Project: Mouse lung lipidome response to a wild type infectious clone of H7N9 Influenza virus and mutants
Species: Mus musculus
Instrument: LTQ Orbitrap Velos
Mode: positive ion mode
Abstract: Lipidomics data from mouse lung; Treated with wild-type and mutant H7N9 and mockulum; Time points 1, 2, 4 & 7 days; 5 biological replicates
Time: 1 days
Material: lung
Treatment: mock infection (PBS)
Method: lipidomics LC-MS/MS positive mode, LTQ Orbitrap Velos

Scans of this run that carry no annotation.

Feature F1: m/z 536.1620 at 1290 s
299.0603  999
281.0497  732
149.0441  679
344.9745  327
167.0544  161
415.0347  155
359.0267  132
184.0723  131
221.0832  125
341.0162  96
225.0415  87
104.1065  81
326.9641  73
223.0620  70

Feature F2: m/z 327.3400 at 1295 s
98.9838  999
174.9912  323
250.9992  35
233.0345  24

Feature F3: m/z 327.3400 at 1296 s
251.0018  999
309.2433  199
174.9125  108
267.2499  80
253.2312  70
285.1741  50
281.2434  33
310.2992  31
197.1870  28
252.0614  27
282.2886  22
291.2545  22

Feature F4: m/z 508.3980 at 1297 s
445.3047  999
463.3528  332
307.1656  234
367.3608  122
508.3991  76
448.3505  73
490.3919  53
446.1480  33
449.2982  30
305.1723  26

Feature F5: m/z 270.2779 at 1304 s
252.1573  999
253.1918  479
158.1813  250
210.1543  87
235.2675  63
226.1352  60
261.1317  58
211.2093  57
225.1285  52
163.1741  42
128.0855  34
216.1854  34
196.1960  33
123.0719  33

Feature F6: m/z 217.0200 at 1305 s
176.0336  999
157.0976  842
173.1566  796
199.0637  713
155.1004  595
161.2010  179
185.2084  115
200.1033  84
129.0856  65
175.0722  64
111.0950  62
157.9583  58
159.1208  52
172.2095  51

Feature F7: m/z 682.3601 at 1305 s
581.2400  999
637.3013  544
184.0723  413
525.1772  149
100.1115  48
619.2950  47
185.0757  41
104.1063  40
322.0121  37
195.0349  37
186.0764  25
587.5322  22
336.7128  21
533.3560  20

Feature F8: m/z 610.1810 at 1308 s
355.0679  999
285.0082  302
221.0831  267
184.0722  204
299.0601  177
149.0440  163
281.0495  129
239.0931  129
400.9826  118
415.0347  84
418.9930  56
344.9752  56
185.0759  46
266.9975  43

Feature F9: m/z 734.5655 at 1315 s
183.9978  999
716.5430  111
549.5343  107
593.6814  31
675.2836  30
717.5699  26
636.7125  23
674.5071  20
702.5657  20

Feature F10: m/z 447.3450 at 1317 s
289.1551  999
431.1057  913
141.0656  744
429.3204  441
307.2043  399
99.1067  181
85.0332  175
402.2797  121
430.3307  108
148.9485  92
384.3934  92
389.2949  81
387.2789  78
311.3576  54

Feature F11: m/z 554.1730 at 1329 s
537.4514  999
371.1494  681
536.6145  427
509.3949  352
491.4269  165
535.3328  120
519.1006  119
493.5189  62
437.2222  60
327.1765  49
473.3967  48
467.2358  48
477.4990  45
494.4874  43

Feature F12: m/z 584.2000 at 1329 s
373.0760  999
371.1277  353
372.1118  282
521.1547  178
357.1241  62
373.7769  46
223.0332  36
355.0984  31
447.1844  25
225.0446  24

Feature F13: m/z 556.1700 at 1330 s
538.3961  999
539.3694  404
373.1873  319
493.4865  298
511.5155  259
371.1646  245
372.2256  171
510.7617  157
520.5909  132
381.2859  124
521.3552  117
498.4032  115
475.5527  106
207.2563  85

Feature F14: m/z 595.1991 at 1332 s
577.5422  999
535.4783  425
576.5875  251
537.5155  229
536.8270  199
373.0689  182
550.5432  177
454.4470  172
531.5099  167
519.4149  140
532.4982  129
488.1479  122
579.2247  116
347.3101  114

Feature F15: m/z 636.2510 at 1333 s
371.1391  999
591.4968  589
618.4397  555
617.5870  288
184.0678  241
579.4225  228
619.3884  216
353.1936  204
519.2215  180
592.4849  120
451.4828  115
575.4922  101
578.3812  96
524.5008  92

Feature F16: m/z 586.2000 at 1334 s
373.0868  999
375.0692  968
374.0963  472
523.1392  239
372.1310  178
371.1081  88
359.1237  72
357.0389  70
225.0387  53
358.0496  33
541.1199  31
449.1574  30
375.9590  29
223.0774  27

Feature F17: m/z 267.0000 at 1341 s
266.9977  999
250.9666  21
169.0843  9
251.9713  8
123.0795  5
109.1006  5

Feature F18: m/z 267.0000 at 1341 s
249.1086  999
231.2168  177
211.0931  152
168.9380  129
123.0667  99
221.1157  95
209.1186  95
225.1154  84
197.1707  82
155.0244  73
193.2379  70
207.0705  69
239.1132  66
250.1438  60

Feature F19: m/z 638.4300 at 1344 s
582.2428  999
100.1118  755
526.1804  174
581.2405  140
184.0725  124
525.1786  66
101.1150  51
393.0812  35
453.3558  25
394.0886  23

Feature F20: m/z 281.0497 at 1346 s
263.2031  999
221.2374  365
245.2165  130
264.2409  95
207.2561  69
262.2449  66
239.2840  57
151.1461  55
235.2051  52
193.1825  45
179.1394  38
165.1817  35
139.0457  33
237.1188  32

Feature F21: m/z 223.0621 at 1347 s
207.0193  999
177.0562  351
205.1772  243
209.1045  32
187.2001  26
165.1754  25
208.1616  21

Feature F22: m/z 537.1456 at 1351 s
300.0610  999
299.0601  910
149.0441  811
416.0355  739
281.0500  734
282.0504  716
345.9756  220
167.0550  219
150.0430  210
415.0332  196
419.8500  185
478.8640  176
344.9765  121
360.0249  119

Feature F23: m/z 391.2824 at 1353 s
279.0984  999
148.9553  872
113.0867  321
167.0041  220
261.0448  220
373.3481  155
71.0844  115
251.1594  40
346.2773  28
259.8748  26
374.1486  23
279.8544  21
328.1159  20

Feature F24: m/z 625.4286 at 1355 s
607.4521  999
440.4002  620
608.4645  383
484.4690  289
219.1196  264
565.2672  209
580.3350  180
562.3146  140
606.7786  130
505.3394  125
369.1382  113
537.1547  110
295.1468  102
339.2624  100

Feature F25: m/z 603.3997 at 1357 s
545.3190  999
321.2040  104
585.4877  99
543.5688  30

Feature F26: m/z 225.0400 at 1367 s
207.1132  999
208.9879  598
183.1333  246
179.1515  121
165.1895  71
207.9630  61
167.1841  52
210.9360  52
123.1131  51
168.9978  40
151.1739  38
155.0685  31
113.1138  28
161.0807  28

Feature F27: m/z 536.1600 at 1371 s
299.0603  999
281.0497  756
415.0346  598
149.0441  524
359.0266  143
344.9746  135
221.0832  121
167.0542  113
223.0623  109
341.0160  95
503.1046  90
239.0934  57
326.9640  38
147.0654  34

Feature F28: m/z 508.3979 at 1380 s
445.2874  999
307.1355  457
463.3277  324
490.4163  95
289.1079  46
508.4048  35
462.4301  26
421.3142  25
367.4306  23
141.0290  23
491.4498  22

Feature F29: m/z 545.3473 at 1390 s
527.4225  999
482.3311  298
528.4060  200
487.3649  200
485.1594  198
486.4863  136
429.3319  131
500.3492  121
510.5777  119
351.3161  106
460.4253  88
357.1755  86
446.2113  85
447.5074  76

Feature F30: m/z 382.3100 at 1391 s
103.0527  999
175.0786  603
364.2938  598
322.2732  361
337.0667  336
341.2578  325
365.2874  190
269.0641  95
347.3908  84
270.1981  71
324.2399  68
326.1846  68
346.3220  60
319.0827  51

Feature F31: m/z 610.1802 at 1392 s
355.0680  999
285.0081  283
221.0830  271
299.0601  210
149.0441  152
281.0497  148
239.0937  119
400.9822  110
415.0342  78
184.0722  64
344.9743  63
418.9928  52
266.9971  36
167.0547  29

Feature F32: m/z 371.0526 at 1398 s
355.0792  999
329.0072  941
353.1798  304
195.0002  269
259.1637  256
295.0244  138
311.0621  134
128.9434  102
147.0657  67
241.2177  52
352.3603  47
310.3761  43
354.3387  41
356.0191  37

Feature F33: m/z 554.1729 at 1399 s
491.4131  999
509.4258  989
537.5204  878
536.4939  508
473.4775  325
535.7672  296
518.3688  211
510.5400  205
508.4827  199
494.4822  198
493.5311  183
519.4481  151
227.0049  126
455.3122  126

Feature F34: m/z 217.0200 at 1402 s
198.9466  999
157.0439  930
173.0536  719
175.9777  572
155.1124  392
158.0128  258
200.0166  118
175.0946  72
155.8177  62
147.0979  55
114.1323  46
135.1627  43
159.1348  40
197.1418  40

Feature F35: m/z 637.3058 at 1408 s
353.1860  999
165.0303  564
297.1238  301
581.2837  299
525.2219  213
241.0612  190
393.0847  95
337.0222  91
525.1555  69
147.1161  60
239.0818  58
229.0975  58
581.2037  49
469.1117  34

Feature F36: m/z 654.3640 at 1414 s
637.4057  999
636.5030  237
591.5533  127
609.4110  102
469.4767  97
573.4880  58
567.4688  39
537.4764  34
593.2761  33
594.4258  30
513.0718  30
601.5381  29
590.6792  29
596.5334  29

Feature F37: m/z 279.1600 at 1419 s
205.0073  999
261.2597  566
148.9728  230
243.2325  149
223.1959  62
137.1315  57
221.1968  56
167.1579  56
181.1902  41
237.1404  36
173.0728  33
179.2057  29
121.0074  28
195.2444  26

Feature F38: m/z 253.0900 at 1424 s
235.1904  999
211.0158  759
195.0242  506
193.0838  167
217.2391  152
207.1730  128
169.1002  100
177.0247  65
179.1680  54
123.1114  47
225.2386  43
111.0434  39
175.1208  37
151.1003  34

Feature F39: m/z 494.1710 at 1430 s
449.3718  999
476.3900  603
431.2088  394
475.5081  358
448.3207  204
477.4000  184
184.1376  133
307.2000  124
458.5063  95
445.2108  83
293.2097  68
434.4348  62
435.3792  61
450.4339  58

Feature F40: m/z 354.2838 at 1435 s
103.0138  999
175.0656  698
337.2156  357
336.3266  89
266.9633  40
309.2563  24

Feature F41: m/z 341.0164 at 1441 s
323.3076  999
325.0608  551
281.2784  541
299.3462  364
326.0829  336
267.2976  322
285.2395  285
305.2362  255
322.3364  240
324.3089  172
295.2789  133
309.3337  129
197.1485  117
209.1139  89

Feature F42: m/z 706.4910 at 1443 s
183.9791  999
688.5220  234
648.4949  102
661.5348  78
521.4556  60
689.3746  51
646.5278  38
607.3949  35
662.4901  31
462.5061  29
314.1503  28
674.7354  28
619.2652  26
663.5916  23

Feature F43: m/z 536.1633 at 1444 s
299.0602  999
281.0497  708
149.0440  587
415.0344  389
344.9744  244
167.0544  151
359.0263  144
221.0830  116
341.0161  98
223.0623  97
239.0937  68
326.9646  55
225.0419  54
147.0649  35

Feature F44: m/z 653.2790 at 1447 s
597.2169  999
541.1547  624
653.2793  386
329.0959  195
409.0619  157
485.0931  50
99.0260  46
385.1583  35
352.9995  33

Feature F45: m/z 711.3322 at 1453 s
694.6451  999
667.5833  579
631.5909  484
652.4569  435
614.7805  393
649.4569  393
636.3721  331
695.5746  308
571.3679  305
682.1680  304
678.5436  303
676.2573  276
653.4196  257
439.0172  240

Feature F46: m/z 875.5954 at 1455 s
817.5363  999
857.6375  412
690.7009  337
761.4866  118
788.6388  116
576.4053  79
858.7235  76
311.3709  75
745.4238  67
689.9535  64
843.6450  50
790.3793  47
789.6028  40
815.6315  39

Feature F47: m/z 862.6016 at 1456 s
207.9967  999
184.0722  650
120.9657  187
677.5468  183
655.5593  169
336.1910  133
775.5284  123
219.1742  85
163.1111  53
124.9985  46
303.3009  42
596.7087  39
353.8592  39
592.1768  39

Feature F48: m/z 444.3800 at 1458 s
311.3628  999
399.3743  848
427.3030  792
381.2900  721
426.4401  441
363.3054  192
429.1444  163
100.1063  146
408.2495  124
281.2463  113
384.4065  109
409.3333  108
370.3155  105
123.1661  102

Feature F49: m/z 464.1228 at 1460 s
447.2674  999
419.3167  639
445.4250  497
404.3922  167
401.1722  131
310.3148  109
334.2500  97
428.2893  91
405.4609  78
421.4272  70
113.0860  61
420.1893  58
123.0484  58
157.1490  52

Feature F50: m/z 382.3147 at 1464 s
103.0393  999
175.0685  584
364.2757  472
337.2774  402
365.2924  210
322.3206  102
346.4263  93
341.1788  63
347.2634  62
319.0892  49
339.2863  40
283.2650  39
338.3232  36
311.3787  35

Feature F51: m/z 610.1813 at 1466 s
355.0681  999
285.0082  373
221.0831  307
299.0605  193
149.0441  157
281.0500  153
239.0934  148
400.9824  131
418.9926  92
415.0341  81
344.9753  59
184.0722  51
266.9978  49
167.0545  40

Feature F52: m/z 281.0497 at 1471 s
263.1659  999
221.1136  234
245.1174  231
264.1802  80
235.2189  80
123.0700  79
239.1971  78
109.1302  74
207.1609  72
203.1327  64
225.1034  61
193.1187  50
217.1134  49
253.2100  47

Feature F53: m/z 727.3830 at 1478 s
654.3994  999
669.4552  688
629.5862  351
653.3964  313
370.3119  145
709.4188  130
369.2405  122
667.5122  62
607.6855  55
683.5276  47
668.7904  46
710.6727  45
597.4263  41
655.4331  29

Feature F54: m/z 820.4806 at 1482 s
184.0724  999
676.4307  64
170.8532  64
464.4334  61
401.0691  60
564.1689  58
616.6628  55
455.7831  53
103.0005  52
522.3647  48
522.3922  48

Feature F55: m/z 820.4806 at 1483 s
635.6360  999
802.5844  911
773.4772  882
789.4658  876
801.8352  238
679.6813  166
784.7152  147
733.5830  143
788.6567  125
617.7335  120
803.5013  119
774.5076  118
760.6515  115
775.6548  106

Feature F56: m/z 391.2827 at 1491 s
279.1412  999
148.9974  988
113.0761  291
261.0343  264
373.2659  182
166.9690  173
346.1483  34
374.1815  31
331.2000  30
333.2372  23

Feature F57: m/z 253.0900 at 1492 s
235.1480  999
211.0041  751
194.9980  485
193.0805  215
217.1654  202
207.1923  174
197.2128  101
236.1168  73
169.1124  68
210.1117  67
177.0498  56
234.2389  53
123.0816  53
211.8534  48

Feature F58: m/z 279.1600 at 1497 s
205.0608  999
261.1656  440
148.9442  291
243.2157  90
219.1539  47
167.0956  45
221.1115  39
262.0371  39
163.1404  35
237.1151  33
251.2043  31
191.0901  29
151.1530  29
223.2052  25

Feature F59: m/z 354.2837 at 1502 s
103.0278  999
175.0556  770
337.2433  346
266.9839  98
309.3170  38
174.1944  33

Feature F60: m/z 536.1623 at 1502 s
299.0605  999
281.0500  696
149.0442  539
415.0348  424
344.9749  216
359.0270  154
167.0546  116
221.0834  113
223.0625  105
341.0167  92
239.0936  56
326.9644  56
147.0649  39
225.0413  31
